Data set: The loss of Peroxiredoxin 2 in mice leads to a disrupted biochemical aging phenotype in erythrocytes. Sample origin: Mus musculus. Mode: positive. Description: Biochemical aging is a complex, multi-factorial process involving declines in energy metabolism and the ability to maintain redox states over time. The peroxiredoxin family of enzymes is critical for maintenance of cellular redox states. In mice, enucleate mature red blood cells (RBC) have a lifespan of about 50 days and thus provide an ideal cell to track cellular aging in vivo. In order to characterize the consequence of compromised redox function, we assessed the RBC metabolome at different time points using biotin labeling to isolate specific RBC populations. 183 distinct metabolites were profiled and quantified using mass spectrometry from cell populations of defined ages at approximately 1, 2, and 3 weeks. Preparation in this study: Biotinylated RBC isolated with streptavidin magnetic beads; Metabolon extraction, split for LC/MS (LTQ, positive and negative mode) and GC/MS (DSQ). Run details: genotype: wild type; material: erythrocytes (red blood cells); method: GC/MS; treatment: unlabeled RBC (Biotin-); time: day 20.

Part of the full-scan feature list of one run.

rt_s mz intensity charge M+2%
940 323.2 6.3e4 - -
940 85.3 6.1e4 - -
940 357.2 6.6e4 - -
941 252.2 7.8e4 - -
941 134.6 7.0e4 - -
941 78.2 6.2e4 - -
942 75.1 1.9e5 - -
942 72.0 1.5e5 - -
942 210.2 7.6e4 - -
942 339.0 6.4e4 - -
942 179.0 6.1e4 - -
942 431.3 6.2e4 1 -
942 95.3 8.3e4 - -
943 222.1 6.3e4 - -
943 146.3 1.3e5 - -
943 356.1 7.6e4 - -
943 190.3 7.2e4 - -
943 134.1 6.5e4 - -
943 284.2 8.5e4 - -
943 195.0 8.5e4 - -
943 429.7 8.2e4 - -
943 102.9 6.3e4 - -
944 311.0 6.3e4 - -
944 179.1 7.7e4 - -
944 251.0 7.6e4 - -
944 222.6 7.3e4 - -
944 163.1 6.4e4 - -
944 205.2 1.4e5 - -
944 430.2 8.7e4 - -
944 279.8 6.7e4 - -
944 253.2 6.3e4 - -
945 149.1 1.0e5 - -
945 203.4 6.5e4 - -
945 249.1 1.5e5 - -
945 59.1 1.1e5 - -
945 103.2 8.4e4 - -
945 132.2 6.9e4 - -
945 266.1 6.5e4 - -
945 131.1 8.8e4 - -
945 431.2 8.0e4 - -
946 285.3 6.7e4 - -
946 295.1 7.1e4 - -
946 190.0 6.9e4 - -
946 399.1 6.3e4 - -
946 204.1 9.8e4 - -
946 279.1 7.1e4 - -
946 489.2 6.3e4 - -
946 223.1 6.1e4 - -
947 280.5 2.5e5 - -
947 204.6 9.5e4 - -
947 192.5 1.0e5 - -
947 268.2 6.4e4 - -
948 210.1 8.5e4 - -
948 326.0 1.1e5 - -
948 328.1 9.8e4 - -
948 325.1 1.6e5 - -
949 176.6 7.5e4 - -
949 197.3 6.5e4 - -
949 327.5 8.7e4 - -
949 269.2 7.7e4 1 -
949 329.0 6.1e4 - -
950 132.7 1.1e5 - -
950 69.1 6.9e4 - -
950 401.0 7.1e4 - -
950 77.1 6.6e4 - -
950 283.6 6.4e4 - -
950 415.1 1.1e5 - -
950 250.1 8.0e4 - -
951 429.1 1.7e5 - -
951 205.7 1.5e5 - -
951 340.3 9.0e4 - -
951 431.2 7.8e4 - -
951 72.3 2.4e5 - -
951 249.1 9.3e4 - -
952 356.2 6.2e4 - -
952 327.6 8.1e4 - -
952 146.0 6.8e4 - -
952 194.1 8.1e4 - -
953 190.6 1.6e5 - -
953 132.2 8.7e4 - -
953 250.1 8.3e4 - -
953 103.0 6.2e4 - -
953 204.2 6.6e4 - -
954 266.1 6.9e4 - -
954 72.0 1.2e5 - -
954 219.1 6.9e4 - -
954 145.2 7.3e4 - -
955 279.7 8.0e4 - -
955 120.7 6.4e4 - -
955 340.2 1.1e5 - -
955 253.2 7.0e4 - -
955 328.1 9.0e4 - -
955 131.2 6.9e4 - -
955 284.0 6.1e4 - -
955 429.6 7.2e4 - -
956 95.3 1.0e5 - -
956 204.6 1.0e5 - -
956 132.7 9.8e4 - -
956 401.1 7.1e4 1 -
956 268.1 6.7e4 - -
956 221.1 1.5e5 - -
956 312.3 1.3e5 - -
956 264.7 9.9e4 - -
956 310.5 7.5e4 - -
956 71.1 6.4e4 - -
957 55.1 8.3e4 - -
957 129.1 8.9e4 - -
957 354.5 6.4e4 - -
957 204.9 1.3e5 - -
957 57.1 8.9e4 - -
957 163.1 7.4e4 - -
958 249.1 1.1e5 - -
958 72.3 2.3e5 - -
958 251.0 1.1e5 - -
958 69.1 6.1e4 - -
958 415.0 7.0e4 - -
958 223.2 6.7e4 - -
958 146.1 1.0e5 - -
958 355.9 7.6e4 - -
958 121.2 6.2e4 - -
959 324.0 7.0e4 - -
959 329.1 8.3e4 - -
959 190.2 9.9e4 - -
959 81.2 6.3e4 - -
959 117.1 6.5e4 - -
960 310.9 6.4e4 - -
960 204.7 1.2e5 - -
960 297.3 8.6e4 1 -
960 165.0 6.5e4 - -
960 177.2 1.1e5 - -
960 355.2 1.8e5 - -
960 340.4 1.2e5 - -
960 135.1 1.1e5 - -
960 253.2 7.3e4 - -
960 328.4 6.4e4 - -
960 415.2 8.6e4 - -
960 222.1 7.7e4 - -
960 145.5 6.3e4 - -
961 96.9 7.2e4 - -
961 223.1 6.6e4 - -
961 93.1 6.2e4 - -
961 205.5 1.9e5 - -
961 119.2 8.0e4 - -
961 77.0 7.0e4 - -
961 160.9 6.8e4 - -
961 178.4 6.1e4 - -
962 96.1 2.3e5 - -
962 280.2 1.3e5 - -
962 415.0 8.8e4 - -
962 148.1 1.6e5 - -
962 343.0 1.5e5 - -
962 341.9 1.1e5 - -
962 195.2 8.0e4 - -
962 190.2 7.9e4 - -
962 210.2 7.7e4 - -
963 204.2 7.6e4 - -
963 268.1 8.1e4 - -
963 354.4 6.2e4 - -
963 197.2 8.8e4 - -
963 399.0 6.2e4 - -
963 117.1 6.0e4 - -
964 279.5 7.6e4 - -
964 71.9 8.3e4 - -
964 401.1 7.0e4 - -
964 71.3 6.9e4 - -
964 176.6 7.1e4 - -
964 324.6 7.1e4 - -
964 118.7 6.7e4 - -
964 57.2 6.5e4 - -
964 357.1 6.3e4 - -
965 192.2 1.7e5 - -
965 429.2 1.8e5 - -
965 329.1 6.5e4 1 -
965 219.1 6.4e4 - -
965 266.6 1.3e5 - -
966 204.4 9.3e4 - -
966 145.1 6.4e4 - -
966 278.9 7.1e4 - -
966 325.1 1.8e5 - -
966 190.5 9.6e4 - -
966 95.2 8.3e4 - -
966 203.8 6.8e4 - -
967 220.3 7.1e4 - -
967 295.1 6.8e4 - -
967 179.1 6.4e4 - -
967 357.2 6.1e4 - -
967 103.0 6.2e4 - -
967 266.1 6.9e4 - -
967 284.2 6.2e4 - -
967 69.1 6.2e4 - -
968 249.1 1.3e5 - -
968 399.1 7.5e4 - -
968 294.5 6.1e4 - -
968 329.1 7.1e4 - -
968 356.1 7.4e4 - -
968 179.2 7.3e4 - -
969 324.7 1.1e5 - -
969 429.9 8.8e4 - -
969 339.9 7.3e4 - -
969 354.5 6.9e4 - -
